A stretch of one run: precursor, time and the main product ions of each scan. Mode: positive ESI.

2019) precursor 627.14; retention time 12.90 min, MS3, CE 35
198.2115 12
204.2293 13
226.0375 37
234.5806 7
244.5311 10
262.1822 52
366.1122 9
424.2758 100
479.8051 14
498.8098 7
510.2657 34
583.2959 27
591.4056 14
609.3788 25

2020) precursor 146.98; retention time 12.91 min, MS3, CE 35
129.9448 100

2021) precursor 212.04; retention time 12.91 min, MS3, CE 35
195.0887 100

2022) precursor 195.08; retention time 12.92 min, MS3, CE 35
125.0379 25
152.8466 100

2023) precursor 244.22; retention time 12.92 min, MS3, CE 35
130.0058 11
146.9247 100
225.9845 7
227.1414 64

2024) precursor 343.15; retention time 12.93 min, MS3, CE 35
129.9843 6
147.0478 23
169.0479 4
197.0123 26
244.2209 100
326.3004 16

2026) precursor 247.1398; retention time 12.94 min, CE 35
111.9330 3
112.9179 8
113.9520 27
115.0411 12
158.0729 8
169.1328 8
175.1253 81
187.0883 100
188.0293 43
205.0891 3
212.0954 15
213.1405 28
229.1422 44
230.1274 22

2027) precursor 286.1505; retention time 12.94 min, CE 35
111.9388 6
116.0799 11
154.0426 18
157.1429 12
208.1021 9
224.1239 9
226.1210 29
227.1639 11
240.1775 8
241.1600 28
251.1630 29
252.1074 57
268.1556 100
269.1049 77

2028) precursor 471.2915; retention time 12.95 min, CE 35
147.0511 4
227.1174 4
244.1059 100
302.2552 2
343.1969 36
454.3286 3

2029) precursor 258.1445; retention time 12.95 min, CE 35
157.0545 2
195.0297 100
212.0287 53

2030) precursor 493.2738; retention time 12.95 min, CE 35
216.0176 3
247.2359 8
266.2474 3
302.2100 4
321.1193 3
329.3888 2
347.2108 15
348.2236 2
365.2422 28
448.3998 15
458.3443 2
475.3343 15
476.3701 100
477.4998 6

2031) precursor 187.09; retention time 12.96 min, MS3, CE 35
70.0742 4
96.8786 10
114.9965 100
115.9550 6
141.0560 36
143.1538 9

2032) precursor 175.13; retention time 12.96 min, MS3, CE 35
60.0132 23
69.8763 3
112.1582 5
115.9802 39
130.0620 27
139.9200 2
157.0223 90
158.0654 100

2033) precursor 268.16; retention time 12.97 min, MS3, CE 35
111.9533 5
163.0334 3
191.0334 4
208.1524 10
209.0909 18
226.1670 14
234.0128 2
240.1910 48
251.0596 100

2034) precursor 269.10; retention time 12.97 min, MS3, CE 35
116.1239 15
154.0788 22
208.2000 15
210.2656 4
223.8232 3
226.1135 36
241.1477 39
251.0126 19
252.1777 100

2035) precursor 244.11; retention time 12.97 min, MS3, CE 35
129.3208 2
130.0979 9
147.0174 94
209.3268 3
226.4026 11
227.1782 100

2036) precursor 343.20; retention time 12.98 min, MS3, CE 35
85.2959 3
130.1549 8
146.9036 19
169.1073 4
197.0393 36
244.2511 100
285.2053 2
307.0335 7

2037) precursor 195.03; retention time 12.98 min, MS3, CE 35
83.9113 100
167.1208 4
178.1363 2

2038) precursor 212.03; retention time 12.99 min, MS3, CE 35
176.8732 5
195.1042 100

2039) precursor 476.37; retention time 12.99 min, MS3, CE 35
234.1396 8
329.2160 16
345.2260 16
347.3475 10
361.2536 12
365.3207 9
379.3267 27
410.2561 13
430.6187 10
431.4770 18
432.5291 9
448.3584 100
458.2925 40
459.3409 9

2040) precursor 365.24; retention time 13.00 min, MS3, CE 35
137.9579 4
151.1065 12
215.7666 51
250.2300 4
266.0413 15
268.2649 86
329.9795 5
347.2126 100

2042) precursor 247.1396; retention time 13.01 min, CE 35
111.9560 3
112.9063 7
113.9203 33
114.9636 11
158.0865 4
169.0754 11
175.0640 79
187.0307 100
188.0603 48
205.1476 3
212.0977 11
213.1277 29
229.0894 48
230.1156 24

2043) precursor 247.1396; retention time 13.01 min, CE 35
113.0202 10
114.0109 34
115.0257 23
175.0828 78
176.1872 24
187.0532 100
188.0893 77
189.1221 15
212.0830 12
213.0681 31
214.0724 14
229.1149 43
230.0845 42
231.0000 10

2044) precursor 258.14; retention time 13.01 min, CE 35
195.0198 100
212.1031 57
214.1895 4

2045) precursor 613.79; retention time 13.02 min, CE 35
334.1014 20
355.9990 20
460.1381 14
480.2901 36
496.2258 49
497.3339 19
498.4451 35
500.3669 14
553.2064 16
554.3191 35
576.1309 14
577.2556 100
578.1774 47
595.3508 30

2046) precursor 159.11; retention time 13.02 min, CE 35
113.0878 100
131.1358 56
140.9442 61

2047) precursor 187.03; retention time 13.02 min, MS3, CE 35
69.9745 6
96.8718 15
114.8974 100
116.0322 10
141.0383 48
143.0866 16

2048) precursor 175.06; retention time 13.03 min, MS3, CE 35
59.9651 36
70.0176 3
113.9614 5
115.9863 62
130.0845 25
157.0054 100
158.0086 94

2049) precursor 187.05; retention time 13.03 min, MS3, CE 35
69.9432 8
96.8908 14
114.3087 7
114.9290 100
115.9675 9
124.7368 4
141.0653 45
142.9212 14
169.1641 3

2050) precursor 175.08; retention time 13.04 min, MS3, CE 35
59.8820 21
69.8671 3
111.9875 8
112.9786 5
114.0246 5
114.9213 2
116.0215 44
130.0635 29
139.9520 3
157.0491 88
158.1103 100

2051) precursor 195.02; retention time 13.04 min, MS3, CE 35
83.9770 100
167.1721 3
178.1531 2

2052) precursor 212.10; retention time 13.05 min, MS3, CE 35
165.1721 3
167.2704 2
177.0150 4
195.0869 100

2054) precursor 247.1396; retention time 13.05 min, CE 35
111.8658 4
112.9476 9
113.9694 26
114.9461 11
157.0963 5
158.1359 5
169.0705 7
175.1382 72
187.0753 100
188.1007 41
212.0690 12
213.1397 28
229.1290 41
230.1845 16

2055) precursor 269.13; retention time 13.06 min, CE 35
109.9650 4
138.0412 2
151.9479 100
155.9729 3
209.1183 2
223.1354 12
251.1989 50

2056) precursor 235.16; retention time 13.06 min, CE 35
110.0477 23
156.9758 11
162.1836 11
165.9505 24
173.9504 12
175.1600 15
177.0493 100
189.9261 20
197.1474 15
198.9708 14
205.9169 8
207.1287 46
217.1187 99
218.0865 17

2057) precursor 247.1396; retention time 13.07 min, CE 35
113.0187 9
113.9700 32
114.9821 18
169.0928 8
175.1103 79
176.1153 19
187.0684 100
188.0860 78
189.1101 12
212.0831 12
213.0525 33
214.1593 10
229.1528 39
230.1284 36

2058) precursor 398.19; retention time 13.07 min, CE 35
156.0752 4
161.9495 4
223.0680 5
247.1883 7
251.1639 13
261.3063 5
278.0347 4
279.9288 17
281.2144 63
299.1199 100
330.1710 4
338.2353 18
340.4174 3
380.2923 71

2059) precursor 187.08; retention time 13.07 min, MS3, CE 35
69.9552 8
97.0715 12
115.0644 100
115.9562 7
141.0856 58
143.0449 8
169.0546 5

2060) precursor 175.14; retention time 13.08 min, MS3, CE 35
59.9026 29
111.8464 7
114.0029 3
114.8341 4
115.9545 37
129.9608 33
133.1257 4
140.0944 4
157.1094 79
158.0958 100

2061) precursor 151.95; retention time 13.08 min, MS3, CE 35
59.2969 9
85.4609 7
109.9956 42
135.0883 100

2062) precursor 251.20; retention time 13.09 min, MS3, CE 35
85.8499 5
110.0818 3
113.1506 3
137.9968 13
165.9763 65
178.2215 17
206.9925 2
209.2192 75
223.2255 100
233.2203 7
234.2052 26

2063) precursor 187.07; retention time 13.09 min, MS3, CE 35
69.9349 2
96.9519 16
114.2909 8
114.9408 100
116.0350 4
125.0630 6
141.0984 51
143.0281 15
169.1249 3

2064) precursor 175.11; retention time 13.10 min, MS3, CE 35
59.8632 24
111.9707 3
116.0156 41
130.0988 27
140.1325 4
156.9822 86
158.0643 100

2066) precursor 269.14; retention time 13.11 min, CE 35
110.0234 3
137.8694 3
152.0344 100
156.0278 3
170.0449 2
223.1499 8
251.2132 32

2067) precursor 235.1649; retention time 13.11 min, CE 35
76.9383 3
117.9340 100
166.2022 9
175.1035 8
177.0645 7
191.0991 3
216.9777 15

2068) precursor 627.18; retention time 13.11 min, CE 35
325.0439 100
475.2523 6
509.0178 2
569.4086 4
590.9708 2

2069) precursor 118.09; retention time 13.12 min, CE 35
71.9131 100

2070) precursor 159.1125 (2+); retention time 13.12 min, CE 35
85.0116 4
87.9785 3
88.8047 7
94.8846 4
111.9931 37
112.9989 100
113.9405 2
131.0278 36
142.1464 8

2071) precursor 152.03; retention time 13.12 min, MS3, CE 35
135.0474 100

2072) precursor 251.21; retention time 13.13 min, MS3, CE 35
109.9544 19
137.9515 3
152.2549 3
166.0000 40
178.1809 17
190.1427 5
209.1398 31
223.1213 100
234.2231 43

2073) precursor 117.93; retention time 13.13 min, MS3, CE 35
71.9421 100

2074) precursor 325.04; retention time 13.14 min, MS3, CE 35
174.0468 100

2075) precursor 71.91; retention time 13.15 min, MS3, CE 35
55.1364 100

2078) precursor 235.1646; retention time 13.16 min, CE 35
97.9303 7
118.0621 15
123.9253 7
162.1530 17
171.2013 11
174.1660 9
177.0260 100
179.1037 6
189.9888 25
191.9852 6
197.1073 14
206.8261 25
217.0758 86
218.1899 11

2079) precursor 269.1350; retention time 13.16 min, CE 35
109.9921 4
137.9977 4
152.0464 100
156.1138 4
170.0606 4
223.1245 14
251.1406 52

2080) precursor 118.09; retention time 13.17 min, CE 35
71.9151 100

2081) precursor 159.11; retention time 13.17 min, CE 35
87.0735 12
113.0640 100
131.1305 11
142.2156 16

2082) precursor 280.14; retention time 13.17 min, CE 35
129.9800 5
262.0983 100
263.1198 3

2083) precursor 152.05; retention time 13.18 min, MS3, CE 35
109.0050 20
134.9970 100
135.8585 12

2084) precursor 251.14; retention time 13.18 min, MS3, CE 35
107.0631 8
109.9810 27
137.7546 5
166.0509 79
178.0996 13
206.0458 2
207.3036 8
209.0284 8
223.1482 100
234.0346 49

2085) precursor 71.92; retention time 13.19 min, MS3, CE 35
55.0865 100

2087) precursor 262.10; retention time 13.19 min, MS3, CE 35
117.9299 4
129.9922 4
196.1285 10
216.1582 28
234.1113 59
244.2050 100

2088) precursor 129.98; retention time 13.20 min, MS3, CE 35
84.0435 29
101.9239 100

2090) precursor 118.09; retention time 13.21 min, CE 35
71.9748 100

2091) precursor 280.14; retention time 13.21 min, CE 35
129.9648 4
234.0964 2
262.1019 100

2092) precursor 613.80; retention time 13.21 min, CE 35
423.1306 23
494.9836 26
496.0979 25
497.2405 43
498.1741 78
544.4800 38
555.0405 44
556.0780 90
576.3216 25
577.4517 100
578.1682 27
594.4598 30
595.2991 21
596.1890 46

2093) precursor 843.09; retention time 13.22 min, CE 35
263.1360 15
539.6299 26
563.3106 30
602.4272 14
618.1412 31
726.9224 25
783.2515 30
802.9999 18
806.0786 49
833.9037 100

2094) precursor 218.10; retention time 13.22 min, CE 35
154.0463 19
172.1108 22
182.0511 2
200.0394 100

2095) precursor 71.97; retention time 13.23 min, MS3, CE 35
55.0034 100
63.1411 18

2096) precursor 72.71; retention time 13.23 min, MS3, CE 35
54.9362 100

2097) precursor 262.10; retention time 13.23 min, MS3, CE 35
117.9890 4
130.0606 9
196.1658 9
216.1421 25
234.1196 57
244.1336 100

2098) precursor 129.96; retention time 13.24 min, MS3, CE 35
83.8892 22
101.9849 100

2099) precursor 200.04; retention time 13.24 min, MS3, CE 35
153.9999 100
182.1237 4

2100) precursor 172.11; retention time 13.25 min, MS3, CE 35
87.8889 2
154.0030 100

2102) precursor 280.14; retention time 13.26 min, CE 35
130.0566 4
233.9893 3
262.1827 100

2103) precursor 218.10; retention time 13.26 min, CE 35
154.0145 20
172.0343 20
200.0997 100

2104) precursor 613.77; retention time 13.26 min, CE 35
427.3061 34
471.3002 51
482.3265 26
494.9039 40
496.2673 100
497.1509 87
498.1513 28
534.1617 27
535.8179 32
555.1634 38
556.1114 36
577.0480 83
594.8953 52
596.2359 39

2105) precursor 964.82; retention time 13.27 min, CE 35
664.1297 41
718.7263 75
756.7034 32
802.1961 25
832.5731 42
846.8931 38
848.9061 100
889.0195 80
905.2009 64
905.8547 28
926.6121 31
929.1253 31
937.7762 46
947.6365 66

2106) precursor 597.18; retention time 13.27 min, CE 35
450.4824 32
451.3110 13
462.2001 18
479.1820 38
480.0151 100
481.1561 27
523.4247 17
537.1531 21
538.6058 11
539.3273 23
559.0557 16
561.0912 45
578.4086 47
579.3127 35

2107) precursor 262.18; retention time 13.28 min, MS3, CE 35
117.8699 4
130.0620 5
196.1406 10
216.1350 24
234.1102 60
244.0959 100

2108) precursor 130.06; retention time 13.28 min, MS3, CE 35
83.8986 17
101.9643 100

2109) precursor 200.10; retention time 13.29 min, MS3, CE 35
154.0571 100
182.0722 4

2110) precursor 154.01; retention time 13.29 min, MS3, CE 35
109.9580 3
126.0333 100
136.0574 10

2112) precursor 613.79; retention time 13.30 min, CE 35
367.1593 25
370.2019 21
391.1581 38
397.1265 19
459.2639 31
464.1833 24
466.2941 34
471.2845 100
496.1345 48
497.0872 39
498.2085 48
578.4752 23
594.9539 36
596.0333 49

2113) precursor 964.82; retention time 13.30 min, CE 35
427.4448 76
720.3452 36
723.5641 49
759.8974 36
774.0201 36
778.2232 44
806.6866 97
815.1802 100
848.6840 57
861.8224 44
920.6907 64
928.6550 43
945.3626 51
954.9539 51

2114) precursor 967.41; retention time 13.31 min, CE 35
560.2457 41
719.0508 17
731.1107 21
743.6984 100
747.6513 39
763.7272 34
833.0210 41
838.0474 19
847.9706 40
879.1226 20
903.0917 17
921.7069 29
948.4212 77
949.6118 61

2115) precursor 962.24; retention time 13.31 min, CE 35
537.5637 11
538.4150 9
554.3983 45
555.3973 100
556.5957 20
758.3552 12
846.5840 35
847.5189 11
899.5504 21
900.4906 11
943.4511 56
944.4666 45
945.6298 10
949.6343 9

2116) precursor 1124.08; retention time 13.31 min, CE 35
717.4623 22
805.6683 12
853.5190 21
875.8370 24
877.8556 21
902.5325 100
918.9580 15
927.0529 17
960.0928 15
963.7173 22
1009.0273 15
1037.6423 13
1038.8466 20
1106.0728 47

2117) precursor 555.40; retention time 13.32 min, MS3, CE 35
237.2702 13
238.1688 15
240.1957 22
283.1419 34
296.0767 8
312.3250 26
313.4069 21
412.1041 10
440.4152 41
492.3860 13
494.3210 8
537.7773 55
538.4780 100
539.4761 10

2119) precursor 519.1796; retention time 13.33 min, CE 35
226.1501 5
244.1640 5
260.2134 4
278.1871 5
298.2142 11
316.1376 29
370.3461 4
411.3463 8
418.3400 3
429.2427 59
447.2795 71
459.2310 5
501.2514 100
502.2289 3

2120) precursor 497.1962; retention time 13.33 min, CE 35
186.0224 2
204.0116 19
221.9800 5
276.0498 18
293.9471 6
479.1004 100

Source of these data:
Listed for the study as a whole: food metagenome, blank sample
Mass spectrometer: LTQ-FT (Thermo Fisher Scientific)
This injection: organism: food metagenome; food: Cheese (Parmesan)
Dataset: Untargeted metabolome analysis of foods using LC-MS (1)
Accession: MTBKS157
